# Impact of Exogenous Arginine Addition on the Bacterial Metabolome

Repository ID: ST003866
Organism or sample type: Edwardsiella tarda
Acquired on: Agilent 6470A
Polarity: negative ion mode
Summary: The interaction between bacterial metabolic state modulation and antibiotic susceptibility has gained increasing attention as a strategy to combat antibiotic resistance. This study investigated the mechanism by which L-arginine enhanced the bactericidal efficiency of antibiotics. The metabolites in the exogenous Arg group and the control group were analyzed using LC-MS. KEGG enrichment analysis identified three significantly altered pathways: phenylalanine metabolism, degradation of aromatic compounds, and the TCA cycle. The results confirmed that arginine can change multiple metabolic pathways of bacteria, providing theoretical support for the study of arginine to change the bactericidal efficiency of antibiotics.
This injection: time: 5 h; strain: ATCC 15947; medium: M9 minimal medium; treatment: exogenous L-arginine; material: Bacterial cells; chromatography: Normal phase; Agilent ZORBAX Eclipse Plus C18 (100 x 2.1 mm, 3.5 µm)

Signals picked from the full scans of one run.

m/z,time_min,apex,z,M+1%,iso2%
597.2338,5.10,5.3e5,2,63,-
419.1932,5.10,4.9e5,-,-,-
357.0890,5.11,2.6e6,1,13,-
172.0242,5.11,1.5e6,-,-,-
551.1629,5.11,1.4e6,1,29,-
422.0928,5.11,1.1e6,1,15,-
110.0235,5.11,1.0e6,-,-,-
382.1001,5.11,8.0e5,-,-,-
442.1212,5.11,6.2e5,-,-,-
310.1154,5.11,4.8e5,-,-,-
840.3339,5.11,4.5e5,2,71,-
479.1781,5.12,1.3e6,1,26,-
324.0945,5.12,7.6e5,-,-,-
195.0293,5.12,5.7e5,-,-,-
109.0283,5.12,4.5e5,-,-,-
267.1099,5.13,3.5e6,1,11,-
153.0184,5.13,2.5e6,1,7,-
131.0338,5.13,1.8e6,-,-,-
223.1195,5.13,6.5e5,-,-,-
224.9847,5.13,5.9e5,-,-,-
323.0884,5.15,6.8e5,-,-,-
493.2417,5.15,5.7e5,2,48,-
875.8530,5.15,4.8e5,2,94,-
111.0075,5.15,4.7e5,-,-,-
264.0738,5.16,2.3e6,1,8,-
505.1092,5.16,1.8e6,1,18,-
112.9865,5.16,1.7e6,-,-,-
269.0778,5.16,9.1e5,-,-,-
450.1628,5.16,5.9e5,-,-,-
184.0607,5.16,5.3e5,-,-,-
750.1358,5.17,1.6e6,1,30,10
436.1085,5.17,8.4e5,-,-,-
449.1301,5.18,2.0e6,1,19,-
206.0453,5.18,5.5e5,-,-,-
315.0723,5.19,2.7e6,1,14,-
784.1517,5.19,2.3e6,1,32,8
677.2535,5.19,1.7e6,1,29,-
281.0253,5.19,1.4e6,-,-,-
220.0472,5.19,6.8e5,-,-,-
267.0509,5.19,6.4e5,-,-,-
429.1100,5.20,1.2e6,1,14,-
338.1105,5.20,7.2e5,-,-,-
781.0655,5.20,5.6e5,1,37,-
716.3230,5.20,4.9e5,-,-,-
635.2806,5.21,2.3e6,2,64,-
234.0630,5.21,2.3e6,1,12,-
190.0728,5.21,6.6e5,-,-,-
803.3964,5.21,5.3e5,1,48,-
203.0556,5.21,4.9e5,-,-,-
279.0986,5.21,4.5e5,-,-,-
330.1571,5.22,2.1e6,1,19,-
204.0522,5.22,1.9e6,-,-,-
229.0326,5.22,1.4e6,-,-,-
464.2778,5.22,1.1e6,-,-,-
187.0605,5.22,7.4e5,-,-,-
293.1508,5.22,6.7e5,-,-,-
304.0663,5.22,5.8e5,-,-,-
161.0447,5.23,3.7e6,1,7,-
112.9893,5.23,4.9e5,-,-,-
875.3914,5.23,4.8e5,1,52,-
225.8968,5.24,7.1e5,-,-,-
331.1035,5.25,1.8e6,1,15,-
446.1681,5.25,6.9e5,-,-,-
411.1272,5.25,5.6e5,-,-,-
636.8093,5.25,5.0e5,2,71,-
822.4027,5.25,4.8e5,-,-,-
415.5348,5.26,3.2e6,2,27,-
337.0930,5.26,2.7e6,1,18,-
176.9971,5.26,2.2e6,-,-,-
832.0786,5.26,1.2e6,1,29,-
861.0323,5.26,1.1e6,1,34,-
780.4389,5.26,9.2e5,1,45,-
202.0715,5.26,5.9e5,-,-,-
850.0901,5.26,5.8e5,-,-,-
219.0870,5.26,5.7e5,-,-,-
376.1875,5.26,5.4e5,-,-,-
514.2870,5.26,5.3e5,-,-,-
429.0134,5.26,4.5e5,-,-,-
436.1085,5.28,1.3e6,-,-,-
804.3556,5.28,1.0e6,1,49,-
285.9084,5.28,7.4e5,-,-,-
135.0440,5.28,6.9e5,-,-,-
237.1354,5.28,6.7e5,-,-,-
176.0380,5.29,3.8e6,1,7,-
249.0379,5.29,1.3e6,-,-,-
222.0768,5.29,7.2e5,-,-,-
167.0316,5.30,1.3e6,-,-,-
271.0701,5.30,1.2e6,-,-,-
235.0194,5.30,5.1e5,-,-,-
421.2096,5.30,4.9e5,-,-,-
280.0824,5.30,4.6e5,-,-,-
203.0821,5.31,2.1e6,1,11,-
413.5841,5.31,1.3e6,2,39,-
227.1033,5.31,9.5e5,-,-,-
487.2403,5.31,7.2e5,-,-,-
367.1033,5.31,5.5e5,-,-,-
751.5737,5.31,4.9e5,-,-,-
355.1620,5.31,4.7e5,-,-,-
269.1255,5.31,4.5e5,-,-,-
487.1157,5.32,3.7e6,1,18,-
